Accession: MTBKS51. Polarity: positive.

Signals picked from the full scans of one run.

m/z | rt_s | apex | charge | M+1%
143.961 | 709 | 3.3e1 | - | -
542.412 | 710 | 3.7e1 | - | -
440.349 | 710 | 1.2e2 | - | -
529.405 | 710 | 3.1e1 | - | -
128.952 | 711 | 4.4e1 | - | -
335.274 | 712 | 6.8e1 | - | -
423.323 | 712 | 3.5e1 | - | -
186.960 | 713 | 6.5e1 | - | -
410.340 | 713 | 5.8e1 | 1 | 26
101.071 | 715 | 4.1e1 | - | -
291.253 | 715 | 3.7e1 | - | -
291.247 | 717 | 3.3e1 | 1 | 15
113.016 | 717 | 3.1e1 | - | -
528.397 | 717 | 1.1e2 | - | -
572.421 | 718 | 8.0e1 | - | -
186.959 | 718 | 6.3e1 | - | -
336.286 | 719 | 3.1e1 | - | -
143.963 | 720 | 3.5e1 | - | -
149.955 | 720 | 3.3e1 | - | -
115.966 | 720 | 3.6e1 | - | -
380.322 | 721 | 3.5e1 | - | -
484.369 | 722 | 9.7e1 | - | -
423.327 | 722 | 3.7e1 | - | -
128.955 | 724 | 3.4e1 | - | -
441.355 | 724 | 3.1e1 | - | -
335.272 | 725 | 5.7e1 | - | -
542.414 | 726 | 4.4e1 | - | -
182.974 | 726 | 5.0e1 | - | -
401.280 | 726 | 4.1e1 | - | -
140.997 | 728 | 3.3e1 | - | -
528.393 | 730 | 1.0e2 | - | -
184.984 | 730 | 6.7e1 | - | -
542.406 | 730 | 5.5e1 | - | -
380.320 | 730 | 3.8e1 | - | -
572.423 | 730 | 6.9e1 | - | -
115.966 | 730 | 3.8e1 | - | -
141.960 | 731 | 5.7e1 | - | -
291.251 | 731 | 3.3e1 | - | -
445.306 | 731 | 3.1e1 | - | -
366.317 | 731 | 6.0e1 | - | -
529.405 | 731 | 4.5e1 | - | -
498.386 | 732 | 6.5e1 | - | -
573.418 | 732 | 3.2e1 | - | -
423.318 | 733 | 3.7e1 | - | -
335.273 | 734 | 6.9e1 | - | -
485.376 | 734 | 4.3e1 | - | -
154.992 | 734 | 4.3e1 | - | -
141.986 | 734 | 3.4e1 | - | -
396.324 | 736 | 7.4e1 | - | -
454.364 | 736 | 7.2e1 | - | -
186.963 | 736 | 6.0e1 | - | -
616.444 | 736 | 4.8e1 | 1 | 36
512.395 | 736 | 3.9e1 | - | -
572.417 | 737 | 8.4e1 | - | -
542.416 | 737 | 5.6e1 | - | -
528.398 | 737 | 1.1e2 | - | -
184.984 | 738 | 6.5e1 | 1 | 9
149.956 | 738 | 3.3e1 | - | -
424.346 | 738 | 3.3e1 | - | -
410.338 | 739 | 7.7e1 | - | -
572.424 | 739 | 7.3e1 | - | -
349.287 | 739 | 3.3e1 | - | -
379.297 | 739 | 5.3e1 | - | -
143.962 | 740 | 3.4e1 | - | -
279.153 | 741 | 3.6e1 | - | -
396.324 | 741 | 6.1e1 | 1 | 32
468.366 | 741 | 3.1e1 | - | -
182.971 | 742 | 4.2e1 | - | -
600.454 | 742 | 3.3e1 | - | -
380.317 | 743 | 4.1e1 | - | -
130.967 | 744 | 3.1e1 | - | -
141.962 | 745 | 6.1e1 | - | -
512.390 | 745 | 3.9e1 | - | -
498.388 | 746 | 5.7e1 | - | -
556.428 | 747 | 4.2e1 | - | -
366.323 | 748 | 4.0e1 | - | -
279.154 | 748 | 3.7e1 | - | -
600.451 | 749 | 3.4e1 | - | -
396.327 | 750 | 4.3e1 | - | -
424.350 | 750 | 3.2e1 | - | -
410.340 | 750 | 5.0e1 | - | -
335.271 | 752 | 3.8e1 | - | -
158.964 | 753 | 8.1e1 | - | -
556.418 | 755 | 5.4e1 | - | -
115.966 | 755 | 3.5e1 | - | -
454.364 | 756 | 4.4e1 | - | -
379.300 | 757 | 3.3e1 | - | -
335.277 | 758 | 3.7e1 | - | -
424.345 | 758 | 3.0e1 | - | -
366.310 | 759 | 3.1e1 | - | -
279.154 | 759 | 3.3e1 | - | -
528.402 | 760 | 5.4e1 | - | -
440.346 | 760 | 5.3e1 | - | -
141.959 | 761 | 4.9e1 | - | -
600.442 | 761 | 3.9e1 | - | -
143.962 | 761 | 4.2e1 | - | -
468.383 | 761 | 4.2e1 | - | -
113.967 | 761 | 4.0e1 | - | -
512.400 | 762 | 5.8e1 | - | -
186.969 | 762 | 7.7e1 | - | -
154.979 | 763 | 4.8e1 | - | -
279.158 | 764 | 4.2e1 | - | -
424.356 | 765 | 3.9e1 | - | -
223.988 | 766 | 3.5e1 | - | -
468.376 | 766 | 4.6e1 | - | -
512.393 | 766 | 4.4e1 | - | -
528.403 | 767 | 5.0e1 | - | -
556.425 | 768 | 4.6e1 | - | -
572.415 | 768 | 3.8e1 | - | -
600.447 | 768 | 3.3e1 | - | -
498.387 | 768 | 3.1e1 | - | -
149.024 | 769 | 1.0e2 | - | -
140.996 | 769 | 4.3e1 | - | -
556.419 | 770 | 3.8e1 | - | -
115.966 | 771 | 3.8e1 | - | -
335.273 | 771 | 3.7e1 | - | -
379.297 | 774 | 3.7e1 | - | -
182.967 | 775 | 6.5e1 | - | -
410.342 | 776 | 4.2e1 | - | -
512.404 | 777 | 5.5e1 | - | -
468.376 | 778 | 4.9e1 | - | -
186.970 | 779 | 6.5e1 | - | -
141.986 | 779 | 3.6e1 | - | -
556.426 | 779 | 3.4e1 | - | -
153.958 | 779 | 3.1e1 | - | -
512.396 | 780 | 4.9e1 | - | -
468.369 | 781 | 4.7e1 | - | -
498.395 | 781 | 3.1e1 | - | -
396.327 | 783 | 4.3e1 | - | -
141.957 | 784 | 5.4e1 | - | -
570.443 | 784 | 4.0e1 | - | -
556.420 | 785 | 3.7e1 | - | -
512.400 | 785 | 4.7e1 | - | -
380.323 | 786 | 3.4e1 | - | -
424.351 | 786 | 4.8e1 | - | -
149.954 | 787 | 4.0e1 | - | -
614.468 | 787 | 3.9e1 | - | -
484.377 | 787 | 5.9e1 | - | -
526.405 | 787 | 3.4e1 | 1 | 33
572.421 | 788 | 3.6e1 | - | -
186.974 | 789 | 6.4e1 | - | -
440.356 | 789 | 5.1e1 | - | -
149.025 | 789 | 4.0e1 | - | -
498.389 | 790 | 3.1e1 | - | -
182.965 | 790 | 6.7e1 | - | -
572.429 | 792 | 3.8e1 | - | -
454.363 | 792 | 4.4e1 | - | -
424.346 | 792 | 3.3e1 | - | -
165.989 | 793 | 3.6e1 | - | -
149.022 | 793 | 3.2e1 | - | -
141.958 | 794 | 3.7e1 | - | -
366.322 | 794 | 3.7e1 | - | -
340.350 | 794 | 3.4e1 | - | -
115.966 | 796 | 3.9e1 | - | -
141.985 | 796 | 5.2e1 | - | -
556.424 | 797 | 3.4e1 | - | -
424.354 | 797 | 4.4e1 | - | -
113.966 | 797 | 3.7e1 | - | -
498.382 | 797 | 3.4e1 | - | -
145.955 | 798 | 3.2e1 | - | -
526.411 | 799 | 4.2e1 | - | -
154.973 | 799 | 4.4e1 | - | -
410.348 | 801 | 4.1e1 | - | -
484.370 | 801 | 6.3e1 | - | -
702.514 | 801 | 3.9e1 | - | -
335.278 | 802 | 4.1e1 | - | -
340.354 | 802 | 3.1e1 | - | -
396.331 | 802 | 3.9e1 | - | -
149.957 | 802 | 3.5e1 | - | -
614.474 | 803 | 3.8e1 | - | -
141.961 | 804 | 3.4e1 | - | -
790.571 | 805 | 3.7e1 | - | -
572.428 | 805 | 3.5e1 | - | -
424.360 | 807 | 3.8e1 | - | -
396.331 | 807 | 4.1e1 | 1 | 30
102.128 | 807 | 3.5e1 | - | -
454.367 | 808 | 4.1e1 | - | -
154.968 | 808 | 3.3e1 | - | -
639.256 | 809 | 5.3e1 | - | -
498.380 | 809 | 4.1e1 | 1 | 27
366.316 | 809 | 3.8e1 | - | -
394.330 | 809 | 3.1e1 | - | -
158.963 | 810 | 5.2e1 | - | -
526.418 | 810 | 4.9e1 | - | -
141.986 | 810 | 4.5e1 | - | -
149.953 | 811 | 4.5e1 | - | -
223.988 | 811 | 6.6e1 | 1 | 23
658.500 | 811 | 5.5e1 | - | -
186.975 | 812 | 6.7e1 | - | -
614.463 | 812 | 6.0e1 | - | -
143.960 | 812 | 6.0e1 | - | -
528.398 | 813 | 6.4e1 | - | -
115.964 | 813 | 4.4e1 | - | -
154.972 | 813 | 4.1e1 | - | -
102.127 | 813 | 3.4e1 | - | -
556.419 | 813 | 3.4e1 | 1 | 30
340.352 | 813 | 5.0e1 | - | -
438.374 | 813 | 3.7e1 | - | -
380.325 | 813 | 3.2e1 | - | -
452.388 | 814 | 3.2e1 | - | -
